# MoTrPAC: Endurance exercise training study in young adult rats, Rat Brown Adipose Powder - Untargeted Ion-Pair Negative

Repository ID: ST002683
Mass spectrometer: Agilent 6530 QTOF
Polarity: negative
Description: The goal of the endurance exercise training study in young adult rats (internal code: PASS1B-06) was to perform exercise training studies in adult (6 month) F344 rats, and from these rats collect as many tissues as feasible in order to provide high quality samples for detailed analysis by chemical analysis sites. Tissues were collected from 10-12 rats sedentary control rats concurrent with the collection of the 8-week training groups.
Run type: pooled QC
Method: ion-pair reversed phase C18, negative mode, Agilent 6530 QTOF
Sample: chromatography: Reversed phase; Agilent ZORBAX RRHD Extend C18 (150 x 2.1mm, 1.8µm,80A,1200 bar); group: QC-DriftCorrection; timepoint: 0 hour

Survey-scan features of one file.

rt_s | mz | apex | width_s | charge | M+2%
79 | 466.124 | 8.6e3 | 7 | 1 | -
79 | 304.071 | 5.3e3 | 8 | - | -
79 | 595.147 | 3.6e3 | 4 | - | -
79 | 89.026 | 2.4e3 | 9 | - | -
79 | 468.138 | 2.4e3 | 5 | - | -
80 | 905.382 | 9.9e3 | 4 | - | -
80 | 255.078 | 9.8e3 | 4 | - | -
80 | 642.231 | 9.5e3 | 4 | - | -
80 | 174.089 | 4.3e3 | 6 | - | -
80 | 291.044 | 4.0e3 | 4 | - | -
80 | 298.114 | 2.8e3 | 7 | - | -
80 | 628.177 | 2.6e3 | 5 | - | -
80 | 664.212 | 2.3e3 | 4 | - | -
80 | 385.147 | 2.0e3 | 5 | - | -
81 | 366.109 | 9.8e3 | 4 | - | -
81 | 327.124 | 7.5e3 | 3 | - | -
81 | 118.051 | 6.5e3 | 9 | - | -
81 | 714.277 | 5.7e3 | 4 | - | -
81 | 1045.009 | 5.6e3 | 5 | - | -
81 | 277.060 | 5.1e3 | 5 | - | -
81 | 396.120 | 4.9e3 | 4 | - | -
81 | 976.415 | 4.6e3 | 4 | - | -
81 | 426.133 | 4.1e3 | 4 | - | -
81 | 131.083 | 4.1e3 | 5 | - | -
81 | 472.178 | 3.3e3 | 5 | - | -
81 | 157.037 | 3.1e3 | 4 | - | -
81 | 334.083 | 2.3e3 | 5 | - | -
81 | 424.096 | 2.2e3 | 4 | - | -
82 | 283.114 | 8.4e3 | 4 | - | -
82 | 410.147 | 4.9e3 | 5 | - | -
82 | 114.057 | 4.7e3 | 5 | - | -
82 | 189.089 | 3.4e3 | 5 | - | -
82 | 347.114 | 2.8e3 | 4 | - | -
82 | 478.111 | 2.4e3 | 6 | - | -
83 | 98.008 | 7.4e3 | 4 | - | -
83 | 271.106 | 5.1e3 | 6 | - | -
83 | 169.009 | 4.0e3 | 4 | - | -
83 | 431.198 | 3.3e3 | 4 | - | -
83 | 341.110 | 2.6e3 | 4 | - | -
84 | 313.129 | 7.2e3 | 4 | - | -
84 | 139.985 | 4.1e3 | 6 | - | -
84 | 683.236 | 3.5e3 | 4 | - | -
84 | 303.131 | 2.9e3 | 6 | - | -
85 | 168.043 | 6.8e3 | 15 | - | -
85 | 552.167 | 5.6e3 | 4 | - | -
85 | 307.074 | 4.7e3 | 5 | - | -
85 | 142.999 | 3.2e3 | 13 | - | -
85 | 129.020 | 3.2e3 | 13 | - | -
85 | 269.123 | 3.2e3 | 6 | - | -
85 | 637.213 | 3.0e3 | 5 | - | -
85 | 617.148 | 2.6e3 | 8 | - | -
85 | 448.093 | 2.4e3 | 6 | - | -
85 | 579.195 | 2.1e3 | 4 | - | -
85 | 447.136 | 2.0e3 | 4 | - | -
86 | 464.097 | 9.1e3 | 6 | - | -
86 | 299.138 | 8.1e3 | 6 | - | -
86 | 59.015 | 7.9e3 | 21 | - | -
86 | 121.089 | 6.9e3 | 8 | - | -
86 | 359.157 | 5.3e3 | 4 | - | -
86 | 99.009 | 5.1e3 | 10 | - | -
86 | 406.150 | 4.9e3 | 5 | - | -
86 | 243.063 | 4.5e3 | 7 | - | -
86 | 349.091 | 4.4e3 | 8 | 1 | 55
86 | 383.098 | 4.4e3 | 5 | - | -
86 | 214.182 | 3.5e3 | 9 | - | -
86 | 112.988 | 3.4e3 | 12 | - | -
86 | 346.060 | 3.2e3 | 5 | - | -
86 | 506.144 | 3.2e3 | 7 | - | -
86 | 788.183 | 3.1e3 | 13 | - | -
86 | 425.145 | 2.7e3 | 4 | - | -
86 | 267.110 | 2.7e3 | 5 | - | -
86 | 430.092 | 2.3e3 | 9 | - | -
86 | 103.041 | 2.3e3 | 5 | - | -
86 | 286.062 | 2.2e3 | 7 | - | -
86 | 758.169 | 2.2e3 | 4 | - | -
87 | 331.119 | 4.7e3 | 8 | - | -
87 | 412.118 | 4.0e3 | 9 | - | -
87 | 611.143 | 3.5e3 | 9 | 1 | -
87 | 418.134 | 3.2e3 | 6 | 1 | -
87 | 810.163 | 2.8e3 | 13 | - | -
87 | 388.176 | 2.8e3 | 5 | - | -
87 | 280.077 | 2.5e3 | 9 | - | -
88 | 173.009 | 6.7e3 | 12 | - | -
88 | 314.027 | 4.1e3 | 17 | - | -
88 | 413.125 | 3.7e3 | 7 | - | -
88 | 355.059 | 3.3e3 | 11 | - | -
88 | 287.008 | 2.5e3 | 22 | - | -
88 | 260.149 | 2.5e3 | 6 | - | -
88 | 313.013 | 2.3e3 | 11 | - | -
88 | 289.069 | 2.2e3 | 8 | - | -
88 | 494.119 | 2.1e3 | 7 | - | -
89 | 198.075 | 6.2e3 | 11 | - | -
89 | 274.061 | 6.1e3 | 10 | - | -
89 | 431.094 | 3.3e3 | 10 | - | -
89 | 295.047 | 2.0e3 | 9 | - | -
89 | 395.013 | 2.0e3 | 10 | - | -
89 | 470.178 | 2.0e3 | 6 | - | -
90 | 296.135 | 4.2e3 | 9 | - | -
90 | 292.034 | 3.9e3 | 12 | - | -
90 | 356.065 | 3.4e3 | 10 | - | -
90 | 438.066 | 2.3e3 | 8 | - | -
91 | 239.115 | 4.4e3 | 13 | - | -
91 | 361.077 | 2.6e3 | 9 | - | -
91 | 343.162 | 2.0e3 | 5 | - | -
92 | 377.043 | 2.4e3 | 11 | - | -
92 | 456.040 | 2.4e3 | 9 | - | -
92 | 442.073 | 2.3e3 | 10 | - | -
92 | 232.013 | 2.3e3 | 13 | - | -
93 | 314.029 | 4.8e3 | 15 | - | -
93 | 320.075 | 2.6e3 | 18 | - | -
93 | 832.142 | 2.0e3 | 13 | - | -
95 | 486.078 | 3.7e3 | 15 | 1 | -
95 | 669.143 | 2.8e3 | 11 | - | -
95 | 649.079 | 2.4e3 | 14 | - | -
95 | 806.068 | 2.2e3 | 14 | - | -
96 | 605.116 | 5.7e3 | 9 | 1 | -
96 | 222.015 | 4.9e3 | 19 | - | -
96 | 768.116 | 3.0e3 | 16 | - | -
96 | 784.087 | 2.3e3 | 8 | - | -
96 | 947.086 | 2.3e3 | 15 | - | -
97 | 627.097 | 4.0e3 | 12 | - | -
97 | 460.001 | 3.2e3 | 19 | - | -
97 | 790.097 | 2.6e3 | 13 | - | -
97 | 477.974 | 2.5e3 | 28 | - | -
97 | 665.049 | 2.1e3 | 15 | - | -
97 | 643.067 | 2.1e3 | 14 | - | -
98 | 444.032 | 7.8e3 | 8 | - | -
98 | 585.050 | 3.0e3 | 7 | - | -
98 | 909.135 | 2.8e3 | 10 | - | -
98 | 239.938 | 2.7e3 | 13 | - | -
98 | 385.015 | 2.6e3 | 15 | - | -
98 | 255.952 | 2.5e3 | 13 | - | -
98 | 601.019 | 2.4e3 | 10 | 1 | -
98 | 764.019 | 2.2e3 | 8 | - | -
99 | 466.014 | 4.2e3 | 7 | - | -
99 | 623.000 | 3.0e3 | 8 | - | -
99 | 318.986 | 2.8e3 | 16 | - | -
99 | 274.020 | 2.5e3 | 10 | - | -
99 | 607.032 | 2.3e3 | 10 | - | -
99 | 422.966 | 2.2e3 | 8 | - | -
99 | 474.139 | 2.2e3 | 9 | - | -
99 | 481.986 | 2.2e3 | 14 | - | -
99 | 346.056 | 2.0e3 | 11 | - | -
100 | 298.001 | 4.0e3 | 13 | - | -
100 | 383.097 | 3.9e3 | 7 | - | -
100 | 378.999 | 3.5e3 | 9 | - | -
100 | 367.101 | 2.6e3 | 14 | - | -
100 | 395.971 | 2.3e3 | 9 | - | -
101 | 337.956 | 3.0e3 | 11 | - | -
101 | 333.121 | 2.3e3 | 10 | - | -
102 | 319.983 | 6.2e3 | 14 | 1 | -
102 | 308.966 | 2.5e3 | 12 | - | -
103 | 401.986 | 4.9e3 | 10 | - | -
104 | 245.030 | 3.0e3 | 5 | - | -
104 | 211.001 | 3.0e3 | 12 | - | -
104 | 286.982 | 2.6e3 | 10 | - | -
104 | 269.010 | 2.3e3 | 7 | - | -
105 | 193.023 | 3.1e3 | 7 | - | -
105 | 351.012 | 2.2e3 | 6 | - | -
105 | 358.039 | 2.1e3 | 5 | - | -
106 | 282.053 | 4.1e3 | 5 | - | -
106 | 409.013 | 2.6e3 | 9 | - | -
106 | 491.020 | 2.1e3 | 9 | - | -
107 | 311.047 | 4.1e3 | 9 | - | -
108 | 328.107 | 5.9e3 | 8 | - | -
108 | 324.006 | 5.3e3 | 10 | - | -
108 | 559.068 | 4.5e3 | 9 | - | -
108 | 495.037 | 4.5e3 | 7 | 1 | 57
108 | 233.021 | 4.1e3 | 8 | - | -
108 | 483.083 | 3.1e3 | 7 | - | -
108 | 393.049 | 3.1e3 | 9 | - | -
108 | 415.033 | 2.5e3 | 8 | - | -
108 | 484.092 | 2.5e3 | 6 | - | -
108 | 653.028 | 2.3e3 | 9 | - | -
108 | 324.094 | 2.1e3 | 6 | - | -
108 | 648.095 | 2.0e3 | 4 | - | -
109 | 395.063 | 8.8e3 | 6 | - | -
109 | 477.066 | 7.7e3 | 8 | 1 | 15
109 | 312.050 | 4.5e3 | 8 | - | -
109 | 481.993 | 4.0e3 | 17 | - | -
109 | 394.053 | 3.9e3 | 10 | - | -
109 | 401.080 | 3.8e3 | 6 | - | -
109 | 295.040 | 3.6e3 | 8 | - | -
109 | 413.035 | 3.5e3 | 6 | - | -
109 | 263.985 | 3.4e3 | 9 | - | -
109 | 206.010 | 3.0e3 | 27 | - | -
109 | 566.095 | 2.8e3 | 6 | - | -
109 | 571.021 | 2.5e3 | 8 | - | -
109 | 584.063 | 2.3e3 | 6 | - | -
109 | 641.072 | 2.0e3 | 7 | - | -
110 | 470.039 | 7.1e3 | 10 | 1 | -
110 | 488.012 | 6.6e3 | 11 | 1 | 44
110 | 577.041 | 4.3e3 | 6 | - | -
110 | 326.002 | 3.9e3 | 17 | - | -
110 | 464.021 | 3.6e3 | 10 | - | -
110 | 286.105 | 3.4e3 | 11 | - | -
110 | 483.989 | 2.9e3 | 22 | - | -
110 | 476.059 | 2.7e3 | 9 | - | -
110 | 93.046 | 2.5e3 | 12 | - | -
110 | 659.045 | 2.4e3 | 7 | - | -
